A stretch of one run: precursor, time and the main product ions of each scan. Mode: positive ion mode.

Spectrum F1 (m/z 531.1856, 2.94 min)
529.194 : 100
531.191 : 64
182.050 : 59
251.131 : 58
287.132 : 55
439.011 : 49
194.779 : 46
245.028 : 44
356.025 : 44
263.127 : 43
267.149 : 43
277.104 : 41
284.159 : 41
307.145 : 41

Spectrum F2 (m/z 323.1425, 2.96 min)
321.130 : 100
321.298 : 50
285.273 : 48
266.054 : 44
103.922 : 41
191.055 : 39
269.075 : 38
151.074 : 35
246.038 : 33
309.287 : 30
158.069 : 29
321.101 : 28
283.256 : 27
298.988 : 27

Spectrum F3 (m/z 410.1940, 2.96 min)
237.046 : 100
398.203 : 87
192.077 : 81
278.166 : 74
318.135 : 74
336.048 : 74
241.099 : 73
279.131 : 73
324.094 : 71
297.092 : 68
303.081 : 65
162.841 : 61
326.075 : 61
241.152 : 60

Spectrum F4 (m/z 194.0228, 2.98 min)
192.102 : 100
194.024 : 42
152.009 : 19
146.992 : 17
145.051 : 15
171.143 : 14
172.000 : 14
159.081 : 14
187.111 : 13
146.163 : 12
181.080 : 12
150.097 : 11
124.049 : 11
149.092 : 11

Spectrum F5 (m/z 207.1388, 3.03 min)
200.019 : 100
205.081 : 52
111.086 : 49
207.138 : 40
149.094 : 35
91.053 : 34
146.012 : 34
160.102 : 32
191.138 : 27
183.020 : 22
205.121 : 20
170.943 : 18
184.129 : 8

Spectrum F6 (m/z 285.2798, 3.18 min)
283.154 : 100
265.146 : 43
251.200 : 27
110.036 : 22
267.101 : 21
137.062 : 20
213.119 : 20
242.002 : 20
229.013 : 19
113.968 : 19
251.011 : 17
264.006 : 17
276.888 : 17
123.073 : 16

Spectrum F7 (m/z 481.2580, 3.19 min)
481.262 : 100
285.106 : 46
137.061 : 41
133.054 : 30
145.061 : 28
122.036 : 26
267.147 : 26
290.094 : 26
367.110 : 26
362.188 : 25
239.129 : 25
455.141 : 25
113.964 : 24
181.040 : 24

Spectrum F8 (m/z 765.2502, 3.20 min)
765.254 : 100
217.019 : 30
171.044 : 29
539.213 : 29
205.093 : 28
310.026 : 27
371.113 : 26
372.118 : 26
351.171 : 25
146.823 : 25
611.180 : 25
641.064 : 25
631.340 : 24
422.194 : 24

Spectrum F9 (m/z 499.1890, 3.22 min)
499.190 : 100
181.044 : 23
496.249 : 17
186.027 : 17
99.882 : 15
267.149 : 14
257.131 : 14
243.246 : 14
323.239 : 14
139.071 : 13
345.158 : 13
199.097 : 13
213.081 : 13
129.961 : 13

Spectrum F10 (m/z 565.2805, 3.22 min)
565.283 : 100
181.052 : 24
283.153 : 19
195.026 : 17
295.157 : 15
563.143 : 14
231.097 : 14
239.104 : 13
287.153 : 13
244.026 : 13
307.135 : 13
373.129 : 13
225.109 : 12
267.156 : 12

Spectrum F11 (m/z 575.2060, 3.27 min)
575.206 : 100
287.057 : 73
483.198 : 67
404.055 : 46
273.113 : 45
490.722 : 44
165.986 : 38
177.015 : 38
395.147 : 38
425.098 : 38
181.052 : 38
289.119 : 38
273.083 : 37
384.139 : 37

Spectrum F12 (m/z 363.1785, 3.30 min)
133.063 : 100
150.153 : 95
247.138 : 93
145.061 : 84
194.066 : 82
357.430 : 82
291.180 : 80
137.048 : 78
295.135 : 76
237.105 : 75
137.065 : 71
167.074 : 71
206.097 : 71
225.055 : 69

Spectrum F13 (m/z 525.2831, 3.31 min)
525.287 : 100
327.155 : 59
219.099 : 54
283.151 : 33
181.049 : 32
328.165 : 28
267.154 : 27
138.057 : 23
268.018 : 23
170.069 : 22
449.127 : 21
456.126 : 21
343.098 : 20
379.127 : 20

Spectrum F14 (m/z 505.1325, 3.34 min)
505.136 : 100
265.139 : 52
190.920 : 36
367.064 : 36
121.094 : 34
214.184 : 34
279.115 : 34
99.922 : 31
370.105 : 31
389.121 : 31
435.058 : 31
453.249 : 31
245.137 : 30
403.052 : 30

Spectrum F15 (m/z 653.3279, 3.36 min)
653.327 : 100
563.531 : 38
307.156 : 36
320.382 : 28
267.051 : 26
377.153 : 24
276.699 : 23
295.112 : 23
337.102 : 23
323.142 : 22
217.980 : 21
181.065 : 20
366.206 : 20
367.220 : 20

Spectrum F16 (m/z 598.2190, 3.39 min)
435.160 : 100
387.135 : 75
134.897 : 53
283.079 : 53
436.196 : 53
353.194 : 52
251.124 : 47
265.104 : 47
353.105 : 47
424.142 : 47
233.075 : 46
260.030 : 45
81.920 : 45
205.086 : 45

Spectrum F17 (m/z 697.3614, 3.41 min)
697.351 : 100
638.556 : 36
133.052 : 28
289.146 : 27
506.221 : 25
173.057 : 22
546.171 : 22
192.041 : 21
323.178 : 20
584.132 : 20
445.095 : 20
467.279 : 20
290.118 : 20
686.886 : 20

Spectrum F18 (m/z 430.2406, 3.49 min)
430.241 : 100
216.122 : 76
268.167 : 69
267.157 : 62
415.144 : 55
99.044 : 51
92.059 : 50
291.156 : 48
179.033 : 45
159.112 : 44
235.089 : 44
249.157 : 41
366.126 : 40
413.151 : 40

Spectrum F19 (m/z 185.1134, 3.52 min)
185.117 : 100
183.142 : 15
115.889 : 14
141.959 : 12
139.991 : 12
97.972 : 11
155.014 : 11
123.080 : 11
76.080 : 10
181.956 : 10
183.093 : 10
145.099 : 10
161.974 : 10
162.928 : 10

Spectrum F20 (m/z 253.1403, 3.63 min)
253.140 : 100
95.864 : 25
209.048 : 25
251.159 : 21
212.829 : 20
135.071 : 19
201.150 : 19
205.155 : 17
245.075 : 17
206.091 : 17
211.093 : 17
217.121 : 16
195.099 : 16
158.109 : 16

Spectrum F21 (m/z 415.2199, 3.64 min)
415.220 : 100
166.091 : 49
413.248 : 48
404.725 : 40
230.121 : 34
412.756 : 34
384.174 : 33
197.114 : 31
243.038 : 29
133.091 : 28
211.100 : 28
262.134 : 28
404.233 : 28
318.665 : 28

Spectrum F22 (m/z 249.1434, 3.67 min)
249.147 : 100
221.083 : 26
136.060 : 23
207.104 : 22
247.085 : 21
169.082 : 20
97.989 : 19
153.087 : 19
126.101 : 17
162.052 : 17
231.081 : 17
203.107 : 17
109.108 : 17
115.054 : 17

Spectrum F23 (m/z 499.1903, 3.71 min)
499.194 : 100
497.165 : 25
155.098 : 15
152.040 : 15
169.054 : 15
271.090 : 14
464.552 : 14
261.139 : 13
313.093 : 13
396.121 : 13
132.953 : 13
307.159 : 12
387.168 : 12
327.162 : 12

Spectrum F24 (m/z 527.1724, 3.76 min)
181.048 : 100
185.079 : 24
182.054 : 20
343.099 : 19
153.054 : 18
293.112 : 15
199.058 : 13
157.062 : 12
153.200 : 12
276.226 : 12
349.158 : 12
225.109 : 12
263.169 : 11
125.063 : 11

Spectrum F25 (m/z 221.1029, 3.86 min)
211.126 : 100
205.129 : 55
159.006 : 54
215.020 : 52
125.062 : 51
219.104 : 47
139.038 : 46
186.040 : 46
207.121 : 43
101.893 : 38
221.104 : 38
147.084 : 35
148.992 : 35
203.082 : 35

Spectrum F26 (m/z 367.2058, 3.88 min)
367.208 : 100
365.130 : 63
365.189 : 38
251.123 : 36
309.164 : 36
205.125 : 23
258.092 : 22
277.126 : 20
253.138 : 19
206.134 : 19
185.156 : 18
247.100 : 18
310.169 : 16
240.154 : 16

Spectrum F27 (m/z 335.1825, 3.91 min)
213.159 : 100
221.071 : 82
141.085 : 79
166.977 : 76
162.108 : 66
167.185 : 66
250.942 : 66
242.991 : 65
194.124 : 61
333.177 : 60
159.109 : 58
178.067 : 58
236.896 : 58
273.188 : 56

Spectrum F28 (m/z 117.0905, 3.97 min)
117.090 : 100
75.624 : 5

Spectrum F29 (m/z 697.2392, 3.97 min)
697.249 : 100
693.411 : 32
516.704 : 31
267.090 : 29
178.942 : 27
655.057 : 25
151.035 : 25
325.077 : 24
523.062 : 24
381.184 : 23
253.192 : 21
652.935 : 21
209.079 : 21
330.146 : 21

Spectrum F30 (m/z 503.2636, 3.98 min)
503.270 : 100
485.208 : 41
469.670 : 36
227.141 : 30
501.213 : 30
501.595 : 28
263.122 : 28
310.201 : 28
249.144 : 27
385.185 : 27
438.253 : 27
479.242 : 27
481.755 : 27
459.546 : 26

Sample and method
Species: Homo sapiens
Mass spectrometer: maXis
Sample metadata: material: skin swab; clinical group: healthy; method: electrospray ionization (positive), C18 reverse phase, maXis Impact; extract: ethanol-water (1:1)
Dataset: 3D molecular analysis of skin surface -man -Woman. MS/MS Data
